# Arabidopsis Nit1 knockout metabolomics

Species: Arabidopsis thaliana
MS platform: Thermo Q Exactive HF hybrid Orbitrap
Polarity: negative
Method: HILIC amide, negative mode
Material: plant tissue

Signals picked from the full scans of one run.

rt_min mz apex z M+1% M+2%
0.62 162.838 8.7e5 - - -
0.62 119.946 5.6e5 - - -
0.63 169.833 2.5e5 - - -
0.66 61.987 3.8e6 - - -
0.67 115.920 9.2e5 - - -
0.68 116.927 1.1e6 - - -
0.68 146.938 4.8e5 - - -
0.68 259.816 3.6e5 - - -
0.69 128.034 2.3e6 - - -
0.73 165.020 5.6e5 1 11 -
0.73 237.017 3.7e5 - - -
0.74 118.004 1.5e6 1 5 -
0.74 161.010 1.2e6 1 6 -
0.74 239.032 3.6e5 1 10 -
0.75 101.933 3.4e5 - - -
0.77 116.024 7.9e5 1 6 -
0.78 305.943 8.5e5 - - -
0.78 144.019 4.2e5 1 9 -
0.78 197.807 2.1e6 - - -
0.78 195.810 1.6e6 1 2 -
0.78 199.805 1.0e6 - - -
0.78 200.902 3.3e5 - - -
0.78 121.003 3.1e5 - - -
0.79 243.963 2.6e6 - - -
0.79 245.960 1.7e6 - - -
0.79 220.887 1.6e6 - - -
0.79 236.861 1.1e6 - - -
0.79 222.884 1.1e6 - - -
0.79 238.858 7.7e5 - - -
0.79 198.905 5.3e5 - - -
0.79 112.985 4.3e5 - - -
0.79 117.020 3.9e5 - - -
0.79 198.874 3.2e5 - - -
0.79 153.868 3.1e5 - - -
0.79 247.957 2.7e5 - - -
0.79 199.900 2.7e5 - - -
0.79 271.995 2.6e5 - - -
0.80 183.926 5.3e5 - - -
0.80 118.015 5.0e5 - - -
0.80 148.952 4.8e5 - - -
0.80 489.278 3.7e5 1 33 -
0.81 61.987 2.9e6 - - -
0.81 132.019 2.0e6 1 7 -
0.82 112.998 5.9e5 - - -
0.82 83.990 4.8e5 - - -
0.82 111.985 4.2e5 - - -
0.83 146.965 9.3e5 - - -
0.83 119.946 5.2e5 - - -
0.83 112.985 4.4e5 - - -
0.83 162.939 2.8e5 - - -
0.84 116.927 9.6e5 - - -
0.84 195.920 7.7e5 - - -
0.84 146.035 2.4e5 - - -
0.85 144.922 9.6e5 1 2 -
0.85 155.143 4.2e5 - - -
0.85 98.955 4.2e5 - - -
0.85 243.124 3.9e5 - - -
0.85 168.020 3.5e5 - - -
0.86 317.140 5.6e5 1 19 -
0.86 101.933 3.5e5 - - -
0.86 92.927 2.7e5 - - -
0.88 165.040 8.3e5 1 5 -
0.88 239.060 7.9e5 - - -
0.88 313.079 6.4e5 - - -
0.88 94.004 2.7e5 - - -
0.88 144.922 9.0e5 - - -
0.88 347.007 3.1e5 - - -
0.88 128.958 3.0e5 - - -
0.89 112.985 4.8e5 1 3 -
0.90 115.920 8.6e5 - - -
0.90 275.950 4.7e5 - - -
0.91 132.867 3.9e5 - - -
0.91 109.998 3.0e5 - - -
0.91 227.892 2.5e5 - - -
0.92 261.934 5.0e5 - - -
0.92 130.040 5.3e5 - - -
0.92 458.103 4.8e5 1 28 -
0.93 65.013 2.6e6 1 4 -
0.93 116.024 1.2e6 1 7 -
0.93 238.072 4.5e5 - - -
0.93 147.030 2.6e5 - - -
0.93 156.056 2.4e5 - - -
0.94 130.040 2.3e6 1 7 -
0.94 118.040 9.9e5 1 7 -
0.94 144.056 6.9e5 - - -
0.94 112.984 5.4e5 - - -
0.94 142.040 4.2e5 1 6 -
0.94 140.024 3.7e5 - - -
0.95 100.932 3.1e6 - - -
0.95 164.046 2.0e6 1 8 -
0.95 239.060 9.9e5 - - -
0.95 239.129 8.5e5 1 11 -
0.95 132.867 5.5e5 - - -
0.95 119.946 4.2e5 - - -
0.95 223.028 2.7e5 - - -
0.96 121.040 2.9e6 1 6 -
0.96 107.024 1.6e6 1 5 -
0.96 112.985 4.8e5 - - -
0.97 183.102 2.8e5 - - -
0.97 115.920 7.4e5 - - -
0.97 417.062 5.1e5 - - -
0.97 421.227 4.2e5 1 20 -
0.97 250.054 2.8e5 - - -
0.98 187.051 1.3e6 - - -
0.98 169.040 5.5e5 - - -
0.98 108.019 3.6e5 - - -
0.99 66.008 2.2e6 - - -
0.99 185.017 1.1e6 1 10 -
0.99 321.211 1.1e6 1 18 -
0.99 88.969 1.0e6 - - -
0.99 120.056 7.0e5 - - -
0.99 159.067 2.4e5 - - -
1.00 107.024 5.6e5 - - -
1.00 211.097 5.1e5 - - -
1.00 267.124 4.6e5 - - -
1.00 307.195 3.0e5 1 19 -
1.00 113.017 2.7e5 - - -
1.01 162.041 1.3e6 - - -
1.01 134.035 9.9e5 1 7 -
1.01 239.092 7.1e5 1 13 -
1.01 106.040 5.3e5 - - -
1.01 148.051 4.1e5 - - -
1.01 195.102 6.2e5 - - -
1.01 151.112 5.8e5 - - -
1.01 337.206 5.6e5 - - -
1.01 138.012 4.6e5 - - -
1.01 335.954 3.0e5 - - -
1.01 204.066 2.9e5 - - -
1.01 284.042 2.8e5 - - -
1.02 162.838 8.3e5 - - -
1.02 138.019 8.1e5 - - -
1.02 279.164 8.1e5 - - -
1.02 273.004 7.2e5 - - -
1.02 270.027 5.5e5 - - -
1.02 132.867 5.0e5 - - -
1.02 268.943 3.1e5 - - -
1.02 181.050 2.6e5 - - -
1.03 95.024 2.3e6 1 5 -
1.03 122.035 2.2e6 1 5 -
1.03 109.040 1.9e6 1 6 -
1.03 116.927 7.9e5 - - -
1.03 120.019 3.7e5 - - -
1.03 69.008 2.8e5 - - -
1.03 128.958 2.8e5 - - -
1.03 80.024 2.6e5 - - -
1.04 309.174 2.4e6 1 16 22
1.04 272.006 2.4e6 - - -
1.04 128.034 2.4e6 - - -
1.04 106.040 1.6e6 1 6 -
1.04 98.024 1.4e6 1 6 -
1.04 220.814 5.3e5 - - -
1.04 253.145 4.1e5 - - -
1.04 278.829 4.1e5 - - -
1.04 134.894 3.7e5 - - -
1.04 112.936 3.4e5 - - -
1.04 111.928 3.0e5 - - -
1.04 210.867 2.6e5 - - -
1.04 195.992 2.6e5 - - -
1.04 350.126 2.5e5 - - -
1.04 156.031 2.5e5 - - -
1.04 280.826 2.5e5 - - -
1.05 95.024 9.2e5 1 12 -
1.05 353.013 4.1e5 - - -
1.05 119.024 2.4e5 - - -
1.05 225.077 2.4e5 - - -
1.05 158.924 1.8e6 - - -
1.05 92.024 6.6e5 1 5 -
1.05 341.105 3.4e5 1 20 -
1.05 381.232 3.4e5 - - -
1.05 155.906 3.0e5 - - -
1.06 121.028 2.8e6 1 9 -
1.06 178.880 2.7e6 1 2 41
1.06 138.940 9.3e5 - - -
1.06 158.900 7.0e5 - - -
1.06 285.841 5.6e5 - - -
1.06 200.881 5.4e5 - - -
1.06 251.132 4.1e5 - - -
1.06 154.914 4.0e5 - - -
1.06 227.865 3.6e5 - - -
1.06 201.876 3.4e5 1 20 -
1.06 197.886 2.5e5 - - -
1.07 142.952 3.7e5 - - -
1.08 128.034 2.3e6 - - -
1.08 264.830 2.1e6 - - -
1.08 206.854 1.1e6 - - -
1.08 353.201 9.4e5 1 16 -
1.08 266.827 9.3e5 - - -
1.08 191.034 4.3e5 - - -
1.08 162.982 3.8e5 - - -
1.08 208.851 3.6e5 - - -
1.08 186.903 2.8e5 - - -
1.08 150.001 2.8e5 - - -
1.08 248.859 2.7e5 - - -
1.08 61.987 3.0e6 - - -
1.08 307.922 2.7e6 1 5 23
1.08 241.823 7.7e5 - - -
1.08 243.820 5.0e5 - - -
1.08 301.835 3.6e5 - - -
1.09 299.035 1.1e6 1 11 -
1.09 183.848 5.7e5 - - -
